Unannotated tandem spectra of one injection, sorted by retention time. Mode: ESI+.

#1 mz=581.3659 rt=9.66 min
<mzs>581.370 130.095</mzs>
<intensities>1.00 0.05</intensities>

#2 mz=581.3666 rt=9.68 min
<mzs>581.366 111.045 579.356 455.212 130.096 129.061</mzs>
<intensities>1.00 0.06 0.05 0.05 0.05 0.03</intensities>

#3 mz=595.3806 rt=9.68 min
<mzs>595.383 129.051 509.305</mzs>
<intensities>1.00 0.08 0.05</intensities>

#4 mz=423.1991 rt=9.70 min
<mzs>423.199 359.210 385.283 377.218 189.008 341.196 142.996 395.231 139.999 342.199 361.204 174.990 360.212 251.042 378.231 400.239 171.032 385.350 190.997 184.986 382.214 205.197</mzs>
<intensities>1.00 0.32 0.26 0.15 0.13 0.13 0.13 0.11 0.09 0.08 0.08 0.08 0.07 0.07 0.07 0.05 0.05 0.05 0.05 0.05 0.05 0.05</intensities>

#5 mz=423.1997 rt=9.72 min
<mzs>423.199 385.283 359.209 341.198 395.224 360.214 400.233 361.201 158.996 343.192 201.017 397.226 167.039 377.219 379.210 380.208 131.001 190.008 143.000 176.985 177.006 189.010</mzs>
<intensities>1.00 0.37 0.19 0.12 0.11 0.11 0.11 0.10 0.09 0.09 0.09 0.09 0.08 0.08 0.08 0.08 0.08 0.08 0.07 0.07 0.07 0.06</intensities>

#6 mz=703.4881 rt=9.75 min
<mzs>216.142 160.076 218.141 703.493 474.319 277.214 519.328 475.318 217.149 147.076</mzs>
<intensities>1.00 0.11 0.09 0.08 0.07 0.06 0.06 0.05 0.05 0.04</intensities>

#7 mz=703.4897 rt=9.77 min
<mzs>216.141 217.145 703.483 160.079 218.137 474.316 472.343</mzs>
<intensities>1.00 0.20 0.14 0.13 0.09 0.07 0.06</intensities>

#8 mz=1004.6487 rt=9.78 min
<mzs>1004.642 215.127 111.041 341.270 541.367 287.183 555.385</mzs>
<intensities>1.00 0.77 0.72 0.70 0.50 0.45 0.33</intensities>

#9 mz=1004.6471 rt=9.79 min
<mzs>215.129 1004.644 415.231 341.267 629.337 542.366 988.628 221.084</mzs>
<intensities>1.00 0.91 0.75 0.75 0.53 0.41 0.36 0.32</intensities>

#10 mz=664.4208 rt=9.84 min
<mzs>664.422 449.290 475.302 216.143 218.140 476.311 217.146 450.292 451.305 219.132</mzs>
<intensities>1.00 0.50 0.21 0.13 0.10 0.09 0.07 0.07 0.04 0.04</intensities>

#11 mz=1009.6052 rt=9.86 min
<mzs>1009.606 1006.648 342.264 327.252 415.229 509.318 341.266 1005.647 737.391 416.242</mzs>
<intensities>1.00 0.02 0.02 0.02 0.02 0.01 0.01 0.01 0.01 0.01</intensities>

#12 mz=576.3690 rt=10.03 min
<mzs>576.368 361.237 387.246 362.240 216.142 388.251 415.231 287.185 249.112 185.116 341.273 217.143 327.258 516.396</mzs>
<intensities>1.00 0.39 0.25 0.16 0.10 0.08 0.07 0.07 0.06 0.05 0.05 0.05 0.04 0.03</intensities>

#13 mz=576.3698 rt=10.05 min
<mzs>576.370 387.249 361.235 362.236 179.111 216.145 342.271 287.187 240.087 388.259 218.136 541.378 172.096</mzs>
<intensities>1.00 0.25 0.24 0.16 0.12 0.11 0.08 0.08 0.08 0.07 0.07 0.06 0.06</intensities>

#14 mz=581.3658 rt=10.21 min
<mzs>581.364 369.152 563.399 579.349</mzs>
<intensities>1.00 0.04 0.03 0.03</intensities>

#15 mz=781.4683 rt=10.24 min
<mzs>781.471 777.463 779.495 709.402 381.268 655.342</mzs>
<intensities>1.00 0.07 0.04 0.04 0.03 0.03</intensities>

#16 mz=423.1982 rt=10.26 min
<mzs>423.199 421.334 385.280 395.229 147.010 421.233 174.991</mzs>
<intensities>1.00 0.09 0.05 0.04 0.04 0.03 0.03</intensities>

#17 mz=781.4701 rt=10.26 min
<mzs>781.469 777.491 779.480 710.431 778.477 393.360</mzs>
<intensities>1.00 0.07 0.07 0.05 0.03 0.03</intensities>

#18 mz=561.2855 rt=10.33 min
<mzs>561.286 532.247 504.254 476.219 477.224 533.251 505.252 489.231 516.252 475.210 515.240 503.215 488.247 473.201 341.266 517.225 448.261 474.198 490.240 514.234 433.239 447.178</mzs>
<intensities>1.00 0.22 0.21 0.12 0.11 0.11 0.10 0.08 0.08 0.07 0.06 0.05 0.05 0.05 0.05 0.05 0.04 0.04 0.04 0.04 0.03 0.03</intensities>

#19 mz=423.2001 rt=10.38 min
<mzs>423.201 421.330 385.279 189.003 251.052 176.983 252.047 377.221</mzs>
<intensities>1.00 0.23 0.06 0.04 0.04 0.03 0.03 0.03</intensities>

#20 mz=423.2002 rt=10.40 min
<mzs>423.200 421.330 385.285 254.102 395.232 377.225 359.208</mzs>
<intensities>1.00 0.41 0.05 0.04 0.04 0.03 0.03</intensities>

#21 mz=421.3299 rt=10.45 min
<mzs>421.331 359.215 196.131 327.230</mzs>
<intensities>1.00 0.03 0.02 0.02</intensities>

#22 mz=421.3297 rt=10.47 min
<mzs>421.330 419.306 251.047 359.217 149.026 183.106</mzs>
<intensities>1.00 0.04 0.04 0.03 0.03 0.02</intensities>

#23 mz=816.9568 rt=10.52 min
<mzs>421.328 422.333 816.946 423.331 367.244 419.315 368.246 415.245 413.276</mzs>
<intensities>1.00 0.23 0.13 0.10 0.07 0.07 0.06 0.05 0.05</intensities>

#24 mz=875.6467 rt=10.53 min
<mzs>421.329 422.331 477.309 337.153 478.321 423.333 481.284 338.160 705.399</mzs>
<intensities>1.00 0.48 0.23 0.16 0.14 0.09 0.06 0.06 0.06</intensities>

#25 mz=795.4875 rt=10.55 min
<mzs>795.485 129.054 338.105 455.230</mzs>
<intensities>1.00 0.06 0.05 0.03</intensities>

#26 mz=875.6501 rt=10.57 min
<mzs>421.330 422.334 477.312 337.157 478.313 423.332 338.153 197.001</mzs>
<intensities>1.00 0.52 0.36 0.18 0.08 0.07 0.06 0.05</intensities>

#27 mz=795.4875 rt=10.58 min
<mzs>795.487 421.327 793.489 495.292 455.226 422.328 523.301 338.117 341.279</mzs>
<intensities>1.00 0.07 0.05 0.04 0.04 0.03 0.03 0.03 0.03</intensities>

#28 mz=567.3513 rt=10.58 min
<mzs>567.352 111.095 421.335 423.345 381.262 525.197</mzs>
<intensities>1.00 0.14 0.12 0.11 0.05 0.05</intensities>

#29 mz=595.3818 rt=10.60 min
<mzs>595.382 509.298 469.251 207.116 593.415</mzs>
<intensities>1.00 0.07 0.06 0.04 0.04</intensities>

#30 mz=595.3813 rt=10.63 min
<mzs>595.381 139.085 129.050 593.429 141.098 340.204 509.305</mzs>
<intensities>1.00 0.07 0.05 0.04 0.04 0.04 0.04</intensities>

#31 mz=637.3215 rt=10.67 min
<mzs>637.323 421.330 172.096 240.087 635.445 379.209 380.215 381.219 207.102 158.081</mzs>
<intensities>1.00 0.08 0.07 0.06 0.05 0.05 0.05 0.05 0.03 0.03</intensities>

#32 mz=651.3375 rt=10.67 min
<mzs>651.337 254.102 172.098 421.327 194.080 649.442 255.103 173.103 158.964</mzs>
<intensities>1.00 0.66 0.40 0.20 0.09 0.08 0.06 0.06 0.05</intensities>

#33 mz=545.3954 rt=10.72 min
<mzs>545.395 265.082 185.115 405.238 266.087 406.245 477.315 201.119 191.009 542.305 186.115 247.069 146.980 187.116</mzs>
<intensities>1.00 0.56 0.25 0.23 0.07 0.05 0.05 0.03 0.03 0.03 0.02 0.02 0.02 0.02</intensities>

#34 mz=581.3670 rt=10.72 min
<mzs>581.367 124.087 455.228 495.294</mzs>
<intensities>1.00 0.07 0.03 0.03</intensities>

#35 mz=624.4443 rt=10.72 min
<mzs>621.435 622.439 495.293 624.444 496.296 621.546 497.297 622.024</mzs>
<intensities>1.00 0.68 0.05 0.05 0.02 0.02 0.02 0.01</intensities>

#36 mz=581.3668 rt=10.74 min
<mzs>581.367 124.087 579.351 455.225 181.096 456.217 381.262 496.300</mzs>
<intensities>1.00 0.17 0.07 0.04 0.03 0.03 0.03 0.02</intensities>

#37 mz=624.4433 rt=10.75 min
<mzs>621.436 622.439 495.295 624.443 496.296</mzs>
<intensities>1.00 0.69 0.04 0.03 0.03</intensities>

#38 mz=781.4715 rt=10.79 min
<mzs>781.471 381.261 421.329 779.482 437.201</mzs>
<intensities>1.00 0.38 0.06 0.04 0.04</intensities>

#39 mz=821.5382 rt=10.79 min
<mzs>421.329 821.538 422.331 423.337 819.502 367.245 695.391 621.436 424.340</mzs>
<intensities>1.00 0.44 0.28 0.07 0.05 0.04 0.02 0.02 0.02</intensities>

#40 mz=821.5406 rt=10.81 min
<mzs>421.330 821.538 422.333 423.334 819.525 367.245 515.254 341.275</mzs>
<intensities>1.00 0.66 0.28 0.06 0.05 0.05 0.04 0.03</intensities>

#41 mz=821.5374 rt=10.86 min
<mzs>821.539 421.329 422.332 819.522 695.409 696.403 621.431 306.119 423.337 496.293 367.244 495.292 549.343 817.584</mzs>
<intensities>1.00 0.37 0.06 0.05 0.03 0.02 0.02 0.02 0.02 0.01 0.01 0.01 0.01 0.01</intensities>

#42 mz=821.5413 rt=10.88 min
<mzs>821.543 421.331 422.335 819.531 549.340 621.440 367.251 423.337 695.401 495.296 328.258 368.249</mzs>
<intensities>1.00 0.17 0.05 0.02 0.02 0.02 0.02 0.01 0.01 0.01 0.01 0.01</intensities>

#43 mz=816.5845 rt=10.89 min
<mzs>421.330 129.058 422.329 201.115 183.102 799.550 816.590 477.307 327.256 495.298 111.043 621.439 622.436 328.257 367.246 695.394</mzs>
<intensities>1.00 0.49 0.47 0.37 0.35 0.30 0.22 0.21 0.19 0.19 0.18 0.18 0.15 0.12 0.12 0.12</intensities>

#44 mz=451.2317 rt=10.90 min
<mzs>451.230 175.016 413.183 251.048 413.268 273.031</mzs>
<intensities>1.00 0.14 0.12 0.10 0.06 0.04</intensities>

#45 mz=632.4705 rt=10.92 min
<mzs>341.269 215.127 509.303 201.115 567.359 179.105 615.328 376.235</mzs>
<intensities>1.00 0.80 0.59 0.54 0.53 0.35 0.34 0.34</intensities>

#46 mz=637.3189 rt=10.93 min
<mzs>637.319 635.450 509.309 567.357 421.331 634.443 495.288 510.310 635.565 511.311 363.251</mzs>
<intensities>1.00 0.82 0.08 0.04 0.04 0.03 0.03 0.02 0.02 0.02 0.02</intensities>

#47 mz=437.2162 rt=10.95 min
<mzs>437.216 435.345 367.239 251.045</mzs>
<intensities>1.00 0.18 0.03 0.01</intensities>

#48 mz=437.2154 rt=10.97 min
<mzs>437.215 435.345 251.042 367.241 221.191 399.294</mzs>
<intensities>1.00 0.16 0.02 0.01 0.01 0.01</intensities>

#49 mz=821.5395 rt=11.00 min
<mzs>821.539 695.394 495.294 549.337 421.329 696.396 496.294 367.243 550.341</mzs>
<intensities>1.00 0.02 0.01 0.01 0.01 0.01 0.01 0.01 0.01</intensities>

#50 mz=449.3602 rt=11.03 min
<mzs>449.360 381.265 447.281 251.046</mzs>
<intensities>1.00 0.05 0.04 0.02</intensities>

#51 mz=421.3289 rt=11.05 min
<mzs>421.329 251.052</mzs>
<intensities>1.00 0.01</intensities>

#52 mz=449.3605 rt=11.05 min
<mzs>449.359 430.253 251.045 381.259 221.196</mzs>
<intensities>1.00 0.06 0.04 0.04 0.02</intensities>

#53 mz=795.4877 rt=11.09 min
<mzs>795.488 327.255 201.113 455.219 509.303 473.308 670.348 255.202 183.101 563.355 793.545 669.350 341.273 381.259 595.370 673.397 129.058 495.289</mzs>
<intensities>1.00 0.04 0.03 0.03 0.03 0.02 0.02 0.02 0.02 0.01 0.01 0.01 0.01 0.01 0.01 0.01 0.01 0.01</intensities>

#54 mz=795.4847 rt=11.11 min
<mzs>795.484 327.250 793.490 673.410 495.286 129.049 201.109 255.193 337.114 183.102 381.256 523.280 422.332 215.127</mzs>
<intensities>1.00 0.05 0.04 0.03 0.03 0.03 0.02 0.02 0.02 0.02 0.02 0.02 0.02 0.01</intensities>

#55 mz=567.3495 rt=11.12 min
<mzs>567.348 421.330</mzs>
<intensities>1.00 0.05</intensities>

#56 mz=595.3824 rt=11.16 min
<mzs>595.382 327.252 172.095 381.269 255.197 469.242 323.186 111.046 295.191</mzs>
<intensities>1.00 0.04 0.04 0.03 0.03 0.03 0.02 0.02 0.02</intensities>

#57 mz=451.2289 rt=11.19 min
<mzs>451.229 449.360 413.187 251.046 175.017 381.261 414.182</mzs>
<intensities>1.00 0.63 0.54 0.22 0.15 0.09 0.06</intensities>

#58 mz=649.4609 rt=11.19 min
<mzs>649.465 581.366 647.484 582.356 421.327 194.090 201.111</mzs>
<intensities>1.00 0.43 0.21 0.15 0.14 0.13 0.12</intensities>

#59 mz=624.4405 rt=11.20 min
<mzs>621.433 622.436 495.291 624.437 622.028 496.296 497.297 621.586</mzs>
<intensities>1.00 0.64 0.04 0.03 0.02 0.01 0.01 0.01</intensities>

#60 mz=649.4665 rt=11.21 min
<mzs>649.467 647.479 172.100 421.326 157.120 583.270</mzs>
<intensities>1.00 0.36 0.28 0.23 0.20 0.20</intensities>

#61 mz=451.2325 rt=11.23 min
<mzs>451.233 449.361 413.187 251.046 221.190 175.016 414.182 273.027 449.301</mzs>
<intensities>1.00 0.74 0.52 0.17 0.16 0.14 0.09 0.08 0.07</intensities>

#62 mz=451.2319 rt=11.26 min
<mzs>451.232 449.362 413.183 175.015 381.263 251.051 273.030</mzs>
<intensities>1.00 0.39 0.34 0.10 0.07 0.06 0.06</intensities>

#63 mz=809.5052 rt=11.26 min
<mzs>809.500 421.334 255.193 129.057 341.266 807.520 201.114 329.161 273.201 542.383</mzs>
<intensities>1.00 0.21 0.12 0.10 0.09 0.09 0.09 0.06 0.05 0.05</intensities>

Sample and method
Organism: Cyanobacteria
Mass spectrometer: maXis
Dataset: Cyanobacteria Plate 32 33 34
Keywords: cyanobacterial extracts
